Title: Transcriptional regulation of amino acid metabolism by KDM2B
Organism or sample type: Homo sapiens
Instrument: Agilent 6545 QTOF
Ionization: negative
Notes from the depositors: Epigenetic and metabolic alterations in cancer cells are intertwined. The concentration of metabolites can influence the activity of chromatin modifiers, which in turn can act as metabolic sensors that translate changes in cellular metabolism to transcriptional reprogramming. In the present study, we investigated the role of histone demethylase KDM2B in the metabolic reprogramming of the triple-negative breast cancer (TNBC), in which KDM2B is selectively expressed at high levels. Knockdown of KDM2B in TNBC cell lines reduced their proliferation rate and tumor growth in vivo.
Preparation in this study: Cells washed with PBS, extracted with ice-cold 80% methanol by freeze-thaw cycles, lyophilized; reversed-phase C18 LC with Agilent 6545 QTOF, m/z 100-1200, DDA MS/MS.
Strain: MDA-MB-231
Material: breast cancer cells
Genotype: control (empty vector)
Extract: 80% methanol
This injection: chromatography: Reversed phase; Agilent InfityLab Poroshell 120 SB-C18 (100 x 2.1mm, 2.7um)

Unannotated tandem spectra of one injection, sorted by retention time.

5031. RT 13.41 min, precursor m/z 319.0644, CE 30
173.0271 / 31
174.0239 / 75
175.0194 / 38
188.0391 / 48
214.9943 / 37
232.9852 / 45
238.9959 / 42
254.9866 / 38
258.9997 / 40
278.9852 / 100
287.0397 / 25
298.9939 / 63
301.0523 / 62
302.0506 / 38

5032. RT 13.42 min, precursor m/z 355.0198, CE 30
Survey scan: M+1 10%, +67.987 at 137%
204.9882 / 17
210.9994 / 27
220.9831 / 21
228.9902 / 28
231.0055 / 65
248.9961 / 34
251.0133 / 28
264.9925 / 18
266.9874 / 67
274.9926 / 29
286.9936 / 16
294.9790 / 100
314.9862 / 92
334.9935 / 49

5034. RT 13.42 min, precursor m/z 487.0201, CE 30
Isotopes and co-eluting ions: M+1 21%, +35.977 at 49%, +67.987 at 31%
55.9088 / 5
112.9838 / 6
116.8855 / 6
146.9864 / 5
302.9877 / 43
313.0105 / 7
316.9819 / 9
322.9914 / 100
329.1401 / 5
342.9971 / 59
363.0044 / 20
469.0091 / 5

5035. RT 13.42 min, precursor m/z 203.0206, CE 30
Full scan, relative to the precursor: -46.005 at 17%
129.0198 / 6
130.0154 / 18
157.0152 / 35
158.0109 / 100

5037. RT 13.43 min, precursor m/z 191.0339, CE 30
58.9932 / 7
87.9238 / 5
102.9473 / 100
103.9190 / 4
130.0166 / 4
146.9372 / 33

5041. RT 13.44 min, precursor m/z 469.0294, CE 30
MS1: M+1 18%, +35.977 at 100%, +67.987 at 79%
69.9985 / 43
112.9849 / 13
278.9843 / 28
284.9968 / 41
298.9919 / 13
304.9998 / 100
306.0026 / 12
316.9819 / 18
325.0097 / 54
344.9760 / 26
348.9915 / 20
368.9809 / 14
388.9864 / 15
408.9953 / 12

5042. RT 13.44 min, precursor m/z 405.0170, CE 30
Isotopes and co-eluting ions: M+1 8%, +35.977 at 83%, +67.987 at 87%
236.9935 / 15
240.9883 / 34
254.9866 / 33
260.9958 / 77
276.9885 / 16
278.9843 / 21
281.0016 / 100
301.0077 / 14
304.9846 / 24
316.9819 / 12
324.9906 / 50
344.9821 / 17
364.9801 / 22
384.9933 / 31

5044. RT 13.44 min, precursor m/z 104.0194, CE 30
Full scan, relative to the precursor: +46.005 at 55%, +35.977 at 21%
56.4612 / 58
62.3036 / 58
71.2234 / 100
71.3901 / 52
75.2874 / 60
78.6707 / 60
97.7199 / 64

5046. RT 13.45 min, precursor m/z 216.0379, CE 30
85.0125 / 2
86.0086 / 12
87.0052 / 4
111.0075 / 2
130.0167 / 2
131.0124 / 1
143.0349 / 2
153.0157 / 1
166.9897 / 2
171.0307 / 6
194.9863 / 1
197.0033 / 3
199.0230 / 6
216.0386 / 100

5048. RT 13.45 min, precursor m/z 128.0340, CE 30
55.0067 / 27
56.6205 / 26
65.2615 / 27
70.6189 / 74
97.7199 / 60
100.5440 / 28
128.0345 / 100

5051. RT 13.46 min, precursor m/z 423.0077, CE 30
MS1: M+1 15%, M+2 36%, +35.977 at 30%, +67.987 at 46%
131.1305 / 6
248.9961 / 8
266.9839 / 8
278.9880 / 50
292.9839 / 8
298.9908 / 100
302.9889 / 7
316.9819 / 8
319.0004 / 31
322.9752 / 8
342.9852 / 21
362.9847 / 11
382.9949 / 11
402.9899 / 9

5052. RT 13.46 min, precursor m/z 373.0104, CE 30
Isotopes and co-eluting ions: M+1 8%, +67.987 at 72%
70.0616 / 49
216.9875 / 15
228.9902 / 31
242.9842 / 16
246.9995 / 16
248.9957 / 100
266.9879 / 58
269.0006 / 53
292.9812 / 44
304.9846 / 23
312.9895 / 33
328.0441 / 21
332.9795 / 32
352.9765 / 46

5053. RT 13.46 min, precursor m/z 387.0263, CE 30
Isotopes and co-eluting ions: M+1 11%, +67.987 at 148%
216.9875 / 36
222.9972 / 20
236.9970 / 22
240.9883 / 21
243.0055 / 73
254.9866 / 37
263.0114 / 78
278.9843 / 18
282.9826 / 55
286.9936 / 31
306.9798 / 91
326.9811 / 83
346.9872 / 66
366.9857 / 100

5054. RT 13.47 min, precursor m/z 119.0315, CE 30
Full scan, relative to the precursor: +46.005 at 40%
57.0893 / 90
74.2541 / 100
88.6516 / 77
96.6017 / 78

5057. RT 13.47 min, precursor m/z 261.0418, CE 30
129.0199 / 26
130.0154 / 100
131.0124 / 63
217.0331 / 18
218.0311 / 26
243.0312 / 10
244.0261 / 9
261.0399 / 11

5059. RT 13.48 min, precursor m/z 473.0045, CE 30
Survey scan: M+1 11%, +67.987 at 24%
132.0137 / 4
148.9738 / 5
150.1343 / 4
298.9919 / 5
306.9798 / 7
328.9809 / 100
348.9897 / 51
352.9831 / 13
368.9944 / 11
372.9932 / 7
392.9828 / 15
412.9942 / 8

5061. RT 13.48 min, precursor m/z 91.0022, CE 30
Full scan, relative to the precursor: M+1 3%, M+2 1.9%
52.2802 / 28
56.4005 / 25
66.0649 / 26
67.0788 / 25
70.4285 / 100
75.7949 / 24

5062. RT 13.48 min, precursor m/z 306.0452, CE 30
130.0154 / 12
131.0125 / 19
173.0270 / 14
174.0224 / 87
175.0193 / 100
244.0257 / 12
245.0231 / 6
261.0438 / 6
262.0384 / 16
264.9870 / 9
266.9868 / 20
287.0399 / 23
288.0340 / 75
289.0331 / 20

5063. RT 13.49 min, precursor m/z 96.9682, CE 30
78.9574 / 100
79.9557 / 5

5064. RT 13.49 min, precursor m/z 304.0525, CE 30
130.0167 / 16
172.0297 / 16
173.0270 / 90
174.0221 / 100
175.0199 / 24
216.9875 / 17
243.0309 / 15
244.9811 / 23
261.0406 / 26
264.9908 / 30
282.9796 / 20
284.9979 / 18
286.0408 / 52
287.0393 / 70

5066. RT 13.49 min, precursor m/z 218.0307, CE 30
86.0086 / 2
87.0051 / 6
112.9837 / 1
144.0314 / 2
145.0285 / 1
172.0276 / 5
173.0245 / 5
200.0195 / 2
201.0160 / 2
218.0311 / 100

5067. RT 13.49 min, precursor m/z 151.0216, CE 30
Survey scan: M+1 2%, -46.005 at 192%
70.8978 / 8
104.0198 / 14
105.0159 / 100
130.0153 / 7
131.0125 / 18

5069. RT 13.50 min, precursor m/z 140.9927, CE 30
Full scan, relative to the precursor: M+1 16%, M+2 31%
66.8242 / 34
71.4823 / 100
73.5371 / 35
103.3926 / 36

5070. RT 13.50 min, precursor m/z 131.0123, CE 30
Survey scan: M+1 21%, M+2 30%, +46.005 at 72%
57.2899 / 58
64.8885 / 56
77.5407 / 53
102.7277 / 55
131.0124 / 100

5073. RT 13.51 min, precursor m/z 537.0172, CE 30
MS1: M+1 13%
68.0065 / 7
131.8886 / 7
227.0893 / 7
322.9917 / 10
352.9821 / 100
372.9922 / 67
388.9864 / 7
392.9944 / 49
408.9875 / 12
413.0022 / 8

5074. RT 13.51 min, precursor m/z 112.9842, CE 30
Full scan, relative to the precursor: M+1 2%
68.9943 / 100

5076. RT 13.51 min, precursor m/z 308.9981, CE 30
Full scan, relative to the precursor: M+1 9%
131.0124 / 7
177.0240 / 9
192.9875 / 8
204.9882 / 100
224.9937 / 38
228.9902 / 8
240.9883 / 6
242.9878 / 16
245.0013 / 6
248.9961 / 13
267.9881 / 6
268.9854 / 15
288.9907 / 29
308.9967 / 26

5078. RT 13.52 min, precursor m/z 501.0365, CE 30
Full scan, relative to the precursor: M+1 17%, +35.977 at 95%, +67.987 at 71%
65.9007 / 10
71.9727 / 12
149.0997 / 11
290.9869 / 34
296.9963 / 37
317.0031 / 100
328.9816 / 16
337.0109 / 74
352.9893 / 12
356.9779 / 51
360.9858 / 12
376.9880 / 34
401.0023 / 12

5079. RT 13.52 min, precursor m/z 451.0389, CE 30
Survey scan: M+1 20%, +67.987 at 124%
70.9720 / 41
267.0046 / 61
278.9843 / 24
287.0116 / 100
306.9798 / 77
310.9928 / 27
326.9871 / 53
330.9829 / 24
344.9821 / 22
346.9965 / 42
350.9850 / 31
370.9925 / 34
390.9806 / 50
410.9875 / 44

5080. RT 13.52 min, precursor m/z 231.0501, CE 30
86.0085 / 5
87.0052 / 6
99.9244 / 6
100.0249 / 4
101.0210 / 3
115.9194 / 5
116.9946 / 2
144.9226 / 3
170.9858 / 2
182.9856 / 3
190.9916 / 5
200.0195 / 2
210.9994 / 9
231.0515 / 100

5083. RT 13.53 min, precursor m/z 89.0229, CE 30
53.9815 / 7
60.9916 / 7
72.9314 / 9
89.0225 / 100

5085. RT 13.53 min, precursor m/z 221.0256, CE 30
89.0034 / 5
103.9191 / 7
131.0124 / 6
145.0285 / 6
154.9914 / 9
174.0242 / 33
175.0189 / 100
176.0185 / 7
185.8748 / 8

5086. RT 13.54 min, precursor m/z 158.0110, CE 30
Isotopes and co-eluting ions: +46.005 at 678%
92.9939 / 5
102.9869 / 7
114.9879 / 14
129.0197 / 11
130.0153 / 95
131.0123 / 100
158.0110 / 24

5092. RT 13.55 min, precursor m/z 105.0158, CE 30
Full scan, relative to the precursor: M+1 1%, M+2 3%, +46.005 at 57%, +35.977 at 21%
66.5221 / 34
67.5855 / 34
70.9771 / 36
71.4216 / 100
73.1493 / 36
81.4255 / 30
88.0287 / 30

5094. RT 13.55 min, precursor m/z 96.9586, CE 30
78.9574 / 93
79.9557 / 4
96.9584 / 100

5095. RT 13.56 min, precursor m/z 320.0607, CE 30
131.0124 / 40
174.0223 / 100
175.0192 / 98
188.0393 / 56
189.0363 / 52
254.9866 / 42
260.9970 / 44
276.0551 / 33
278.9848 / 51
281.0018 / 37
288.0340 / 33
298.9919 / 41
300.9910 / 43
302.0494 / 76

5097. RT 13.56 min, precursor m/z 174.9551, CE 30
118.9648 / 8
146.9592 / 100
160.9756 / 10
174.9554 / 14

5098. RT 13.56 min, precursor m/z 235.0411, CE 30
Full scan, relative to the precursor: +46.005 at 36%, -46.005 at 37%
87.9238 / 6
102.0037 / 19
102.9998 / 100
103.9191 / 10
131.0124 / 6
159.0085 / 16
170.9858 / 6
174.0222 / 9
188.0390 / 26
189.0361 / 46
194.9863 / 16
214.9944 / 46
217.0333 / 33
218.0313 / 49

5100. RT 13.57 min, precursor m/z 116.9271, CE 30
73.0278 / 14
99.9244 / 15
116.9273 / 100

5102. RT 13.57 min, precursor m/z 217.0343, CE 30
86.0085 / 7
87.0052 / 6
95.0914 / 1
113.0020 / 1
130.0153 / 1
144.0314 / 2
171.0304 / 3
172.0276 / 6
199.0224 / 2
200.0191 / 4
217.0330 / 100

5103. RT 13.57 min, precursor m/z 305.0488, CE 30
130.0168 / 12
131.0121 / 9
173.0271 / 38
174.0242 / 100
175.0192 / 46
244.0289 / 10
244.9828 / 16
261.0429 / 9
262.0388 / 15
264.9872 / 15
284.9987 / 8
286.0410 / 11
287.0392 / 48
288.0335 / 39

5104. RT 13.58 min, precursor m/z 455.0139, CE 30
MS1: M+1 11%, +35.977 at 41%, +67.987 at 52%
209.1051 / 9
254.9866 / 9
288.9915 / 13
290.9863 / 88
304.9796 / 18
306.9798 / 12
310.9916 / 100
330.9998 / 75
354.9856 / 15
374.9895 / 25
390.2703 / 9
394.9926 / 29
414.9997 / 15
434.9868 / 10

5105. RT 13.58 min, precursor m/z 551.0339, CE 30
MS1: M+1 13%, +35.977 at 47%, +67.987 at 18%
70.0449 / 37
88.0404 / 12
146.9864 / 13
326.9871 / 32
331.1429 / 13
337.0096 / 13
340.9817 / 32
346.9898 / 100
354.0296 / 16
366.9975 / 96
387.0074 / 44
407.0176 / 16
410.9875 / 21
426.9844 / 14

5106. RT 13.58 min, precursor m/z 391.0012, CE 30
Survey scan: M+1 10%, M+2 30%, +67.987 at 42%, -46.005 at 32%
70.0766 / 8
146.9864 / 11
244.9832 / 11
266.9871 / 100
280.9795 / 9
282.9781 / 11
286.9925 / 74
302.9889 / 21
304.9846 / 22
310.9928 / 10
330.9829 / 22
350.9850 / 32
370.9925 / 12
373.0547 / 8

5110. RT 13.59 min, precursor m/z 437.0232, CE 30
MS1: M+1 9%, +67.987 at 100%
252.9901 / 20
266.9881 / 49
272.9969 / 100
293.0029 / 91
304.9846 / 19
310.9928 / 18
313.0074 / 54
316.9872 / 24
332.9795 / 36
336.9920 / 45
356.9860 / 27
376.9880 / 48
396.9957 / 20
416.9874 / 22

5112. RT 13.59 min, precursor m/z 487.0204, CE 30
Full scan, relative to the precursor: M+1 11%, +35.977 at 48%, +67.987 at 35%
73.0278 / 9
75.0439 / 27
112.9849 / 6
191.1294 / 6
266.9881 / 9
287.2797 / 6
302.9882 / 27
316.9819 / 12
322.9911 / 100
323.9961 / 7
342.9975 / 41
363.0044 / 15
366.9857 / 9
406.9943 / 7

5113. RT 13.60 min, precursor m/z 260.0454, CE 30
128.0232 / 5
129.0199 / 60
130.0154 / 100
131.0124 / 27
216.0389 / 11
217.0332 / 31
218.0312 / 9
242.0348 / 8
243.0313 / 12
260.0468 / 10

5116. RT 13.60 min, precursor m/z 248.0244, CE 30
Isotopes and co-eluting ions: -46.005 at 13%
130.0153 / 9
131.0124 / 17
173.0262 / 15
174.0243 / 74
175.0191 / 50
201.0219 / 21
202.0171 / 100
203.0147 / 60
217.0355 / 18
218.0311 / 75
219.0262 / 39
220.0296 / 11
221.0267 / 9
228.9902 / 19

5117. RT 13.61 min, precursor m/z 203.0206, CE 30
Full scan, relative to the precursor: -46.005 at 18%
129.0199 / 7
130.0154 / 16
157.0153 / 33
158.0109 / 100

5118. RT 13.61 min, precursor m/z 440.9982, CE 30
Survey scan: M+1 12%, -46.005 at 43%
266.9881 / 26
275.0142 / 7
314.9843 / 8
316.9810 / 100
336.9915 / 38
340.9817 / 15
352.9831 / 8
360.9923 / 13
380.9767 / 10
400.9946 / 11
431.4716 / 7

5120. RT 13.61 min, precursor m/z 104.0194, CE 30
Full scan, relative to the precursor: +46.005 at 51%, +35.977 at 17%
51.6197 / 44
71.9489 / 100
87.8035 / 53
97.7199 / 64

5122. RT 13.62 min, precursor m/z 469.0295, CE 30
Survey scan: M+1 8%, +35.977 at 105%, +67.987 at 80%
55.0554 / 10
180.9900 / 11
278.9843 / 24
284.9935 / 40
305.0000 / 100
325.0063 / 57
328.9872 / 12
344.9760 / 50
348.9915 / 32
364.9801 / 22
367.7136 / 10
368.9742 / 11
408.9875 / 10
428.9831 / 12

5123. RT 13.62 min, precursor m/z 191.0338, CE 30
58.9932 / 9
87.9239 / 5
102.9473 / 100
103.9188 / 5
111.0076 / 4
130.0167 / 5
146.9373 / 36
170.9863 / 5

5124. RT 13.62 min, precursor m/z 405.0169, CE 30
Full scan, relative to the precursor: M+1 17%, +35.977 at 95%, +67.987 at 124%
85.0378 / 10
240.9883 / 27
254.9866 / 33
260.9958 / 77
278.9843 / 22
281.0023 / 100
301.0077 / 18
304.9846 / 33
316.9819 / 25
324.9941 / 46
325.9967 / 13
344.9821 / 46
364.9868 / 38
384.9933 / 30

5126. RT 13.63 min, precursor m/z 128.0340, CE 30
67.3401 / 21
69.4087 / 23
71.2234 / 59
72.9656 / 24
79.5086 / 24
90.7088 / 21
97.7199 / 29
128.0345 / 100

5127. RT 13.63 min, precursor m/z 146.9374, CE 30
87.9238 / 50
102.9473 / 100
106.0400 / 34

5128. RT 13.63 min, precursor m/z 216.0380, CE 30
79.1134 / 1
85.0125 / 3
86.0084 / 11
87.0052 / 5
130.0167 / 3
143.0349 / 2
153.0157 / 2
171.0306 / 8
176.9972 / 1
194.9863 / 1
197.0007 / 3
198.0249 / 2
199.0223 / 6
216.0386 / 100

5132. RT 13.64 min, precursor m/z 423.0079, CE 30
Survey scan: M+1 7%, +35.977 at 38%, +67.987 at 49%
72.9314 / 9
254.9827 / 10
274.0047 / 8
278.9834 / 77
298.9912 / 100
302.9839 / 9
314.9843 / 16
316.9872 / 10
318.9988 / 20
322.9972 / 11
342.9852 / 24
362.9912 / 25
382.9878 / 10
402.9899 / 18

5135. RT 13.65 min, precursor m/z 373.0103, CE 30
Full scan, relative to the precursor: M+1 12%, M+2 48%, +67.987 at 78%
228.9902 / 32
242.9878 / 14
248.9963 / 100
264.9884 / 14
266.9878 / 64
269.0017 / 61
282.9781 / 15
286.9936 / 16
292.9809 / 35
304.9846 / 16
312.9867 / 39
329.0438 / 16
332.9795 / 58
352.9847 / 68

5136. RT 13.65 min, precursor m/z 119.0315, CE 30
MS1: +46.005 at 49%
53.8512 / 19
54.6961 / 17
55.2777 / 14
56.5543 / 15
58.7212 / 15
58.8936 / 17
61.7775 / 16
67.3155 / 16
69.7815 / 100
87.7590 / 15
97.7199 / 66
100.4313 / 18

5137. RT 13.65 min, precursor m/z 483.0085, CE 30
279.0064 / 56
290.9869 / 52
293.0030 / 22
299.0115 / 81
310.9928 / 39
316.9872 / 27
318.9826 / 97
338.9897 / 100
356.9796 / 32
358.9969 / 57
376.9880 / 22
382.9949 / 35
402.9822 / 40
442.9952 / 27

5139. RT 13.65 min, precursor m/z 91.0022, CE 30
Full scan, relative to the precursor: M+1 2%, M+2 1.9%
55.9965 / 34
61.1078 / 29
69.4702 / 26
70.7192 / 100

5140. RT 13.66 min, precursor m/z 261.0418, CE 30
129.0199 / 28
130.0167 / 100
131.0123 / 65
217.0328 / 18
218.0309 / 25
243.0306 / 11
244.0290 / 9
261.0432 / 11

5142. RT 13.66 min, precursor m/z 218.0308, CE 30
86.0085 / 2
87.0052 / 6
131.0123 / 1
144.0314 / 1
145.0285 / 1
171.0303 / 1
172.0275 / 5
173.0244 / 6
200.0200 / 2
201.0160 / 1
218.0311 / 100

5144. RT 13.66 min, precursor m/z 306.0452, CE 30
130.0153 / 12
131.0124 / 21
173.0272 / 12
174.0222 / 88
175.0193 / 100
244.0258 / 11
245.0225 / 7
262.0387 / 16
263.0350 / 7
264.9884 / 6
266.9873 / 17
287.0398 / 22
288.0338 / 68
289.0327 / 23

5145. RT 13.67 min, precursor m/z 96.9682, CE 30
78.9574 / 100

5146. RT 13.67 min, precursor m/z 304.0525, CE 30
130.0153 / 22
172.0297 / 12
173.0271 / 90
174.0244 / 100
175.0196 / 18
216.9874 / 19
243.0309 / 12
244.9831 / 14
261.0398 / 12
264.9902 / 18
282.9805 / 18
284.9980 / 14
286.0414 / 46
287.0397 / 69

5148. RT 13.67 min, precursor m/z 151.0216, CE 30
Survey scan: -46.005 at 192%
104.0198 / 15
105.0159 / 100
130.0153 / 5
131.0126 / 23

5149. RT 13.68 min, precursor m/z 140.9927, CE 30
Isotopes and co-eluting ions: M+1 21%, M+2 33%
54.3372 / 13
62.5047 / 11
69.7054 / 100
77.4598 / 15
97.7193 / 58
98.0856 / 12
108.1113 / 12

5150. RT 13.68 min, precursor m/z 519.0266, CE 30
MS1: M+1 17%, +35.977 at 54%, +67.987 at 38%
77.9908 / 8
174.9974 / 9
314.9843 / 35
328.9816 / 27
334.9953 / 85
354.9983 / 100
358.9904 / 11
375.0049 / 41
395.0150 / 11
418.9977 / 15

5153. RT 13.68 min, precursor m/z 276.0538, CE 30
129.0198 / 7
130.0153 / 72
131.0124 / 100
144.0314 / 34
145.0285 / 41
192.9873 / 6
231.0507 / 7
232.0473 / 27
233.0430 / 15
244.0289 / 6
258.0452 / 8
276.0545 / 10

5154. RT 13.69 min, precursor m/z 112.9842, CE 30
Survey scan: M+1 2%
68.9944 / 100
112.9839 / 7

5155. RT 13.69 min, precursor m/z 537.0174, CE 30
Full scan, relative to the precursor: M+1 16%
57.0329 / 7
72.9314 / 8
174.9821 / 6
248.7392 / 7
322.9917 / 11
343.0032 / 9
352.9818 / 100
370.8096 / 7
372.9861 / 79
392.9969 / 43
397.0107 / 9
413.0022 / 8
416.9793 / 12
436.9988 / 8

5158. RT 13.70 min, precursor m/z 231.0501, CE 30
86.0086 / 8
87.0052 / 6
99.9244 / 6
100.0249 / 4
101.0210 / 3
115.9194 / 4
116.9274 / 2
144.9226 / 2
147.0050 / 2
187.8709 / 2
190.9941 / 4
210.9994 / 5
214.0377 / 3
231.0483 / 100

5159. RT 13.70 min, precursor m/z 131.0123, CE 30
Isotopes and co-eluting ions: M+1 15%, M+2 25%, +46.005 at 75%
52.7437 / 25
55.9742 / 29
59.4696 / 29
65.2020 / 31
66.2487 / 26
70.5857 / 100
87.0437 / 36
97.7208 / 37
100.1493 / 28
102.5304 / 27

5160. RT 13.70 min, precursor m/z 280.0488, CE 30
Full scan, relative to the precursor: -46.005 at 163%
130.0155 / 58
131.0124 / 100
148.0263 / 40
149.0236 / 57
209.8096 / 12
217.0330 / 28
218.0315 / 57
219.0276 / 60
232.9825 / 16
238.9924 / 15
240.9883 / 29
242.7975 / 10
260.9958 / 31
271.3229 / 11

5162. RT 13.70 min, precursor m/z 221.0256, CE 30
103.9191 / 8
131.0124 / 5
145.0285 / 8
154.9916 / 7
174.0243 / 34
175.0191 / 100
176.0185 / 9
185.8743 / 6

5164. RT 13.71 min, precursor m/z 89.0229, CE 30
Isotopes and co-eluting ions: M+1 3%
60.0423 / 7
89.0233 / 100

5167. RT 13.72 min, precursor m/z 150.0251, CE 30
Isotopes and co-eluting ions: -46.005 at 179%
103.0236 / 4
104.0195 / 66
105.0158 / 100
130.0151 / 17
131.0120 / 28

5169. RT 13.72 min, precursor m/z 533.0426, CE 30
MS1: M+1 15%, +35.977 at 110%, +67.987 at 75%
72.0619 / 15
74.9367 / 14
302.9839 / 18
308.9945 / 48
322.9917 / 29
329.0060 / 100
340.9876 / 40
349.0111 / 87
368.9810 / 42
388.9791 / 23
392.9828 / 15
408.9875 / 17
413.0101 / 14
433.0144 / 14

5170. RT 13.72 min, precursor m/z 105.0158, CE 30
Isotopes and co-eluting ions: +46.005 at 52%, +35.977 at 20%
50.8001 / 44
57.7001 / 42
68.0783 / 47
71.6621 / 100
81.7036 / 46
84.1874 / 46
97.7190 / 75
97.9991 / 51
101.3454 / 45
105.0169 / 52

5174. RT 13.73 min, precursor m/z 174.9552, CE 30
118.9648 / 10
146.9593 / 100
154.9916 / 5
160.9755 / 8
174.9558 / 13

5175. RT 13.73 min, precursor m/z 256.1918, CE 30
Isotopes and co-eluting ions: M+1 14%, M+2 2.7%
195.1750 / 14
208.9847 / 1
216.9875 / 4
236.9970 / 4
238.1815 / 2
239.1644 / 33
240.1672 / 3
256.1920 / 100

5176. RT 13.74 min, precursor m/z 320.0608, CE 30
131.0124 / 28
174.0242 / 80
175.0192 / 94
188.0395 / 51
189.0364 / 50
204.9882 / 23
240.9883 / 24
254.9866 / 31
260.9958 / 27
278.9887 / 29
288.0340 / 34
298.9919 / 33
301.0572 / 30
302.0500 / 100

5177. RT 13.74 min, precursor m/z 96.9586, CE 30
78.9575 / 86
79.9557 / 4
96.9584 / 100

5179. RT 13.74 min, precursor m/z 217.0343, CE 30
85.0125 / 1
86.0086 / 6
87.0052 / 6
99.9244 / 1
115.9194 / 1
130.0153 / 1
143.0349 / 1
144.0314 / 2
152.9960 / 1
171.0305 / 3
172.0275 / 8
199.0224 / 2
200.0188 / 3
217.0330 / 100

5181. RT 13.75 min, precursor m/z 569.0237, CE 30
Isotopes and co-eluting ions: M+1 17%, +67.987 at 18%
71.9686 / 15
112.9849 / 22
223.8969 / 12
354.9983 / 21
359.9925 / 17
364.9839 / 100
384.9926 / 85
404.9980 / 65
424.9999 / 42
448.9986 / 21
522.9716 / 13
543.5112 / 14

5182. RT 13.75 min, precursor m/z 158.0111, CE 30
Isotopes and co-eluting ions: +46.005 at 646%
102.9877 / 9
114.9872 / 11
129.0195 / 10
130.0166 / 95
131.0122 / 100
158.0106 / 25

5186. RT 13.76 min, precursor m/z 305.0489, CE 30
130.0153 / 17
131.0125 / 10
173.0272 / 36
174.0223 / 100
175.0193 / 43
243.0303 / 8
244.0288 / 8
244.9831 / 11
261.0398 / 14
262.0386 / 17
264.9863 / 15
286.0417 / 11
287.0396 / 55
288.0340 / 43

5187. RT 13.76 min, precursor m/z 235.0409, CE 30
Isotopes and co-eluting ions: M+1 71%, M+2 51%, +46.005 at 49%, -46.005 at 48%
102.0037 / 17
102.9998 / 100
103.9191 / 18
105.0159 / 6
131.0124 / 8
159.0066 / 17
170.9858 / 10
174.0244 / 16
188.0395 / 22
189.0365 / 53
194.9863 / 16
214.9939 / 33
217.0328 / 44
218.0311 / 53

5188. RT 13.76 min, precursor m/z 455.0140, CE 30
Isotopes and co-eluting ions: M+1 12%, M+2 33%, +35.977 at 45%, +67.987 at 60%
204.9910 / 10
290.9855 / 66
304.9846 / 13
310.9926 / 100
326.9871 / 13
328.9816 / 24
330.9987 / 58
334.9767 / 13
351.0037 / 11
354.9856 / 18
374.9895 / 32
394.9777 / 13
414.9836 / 11
434.9955 / 10
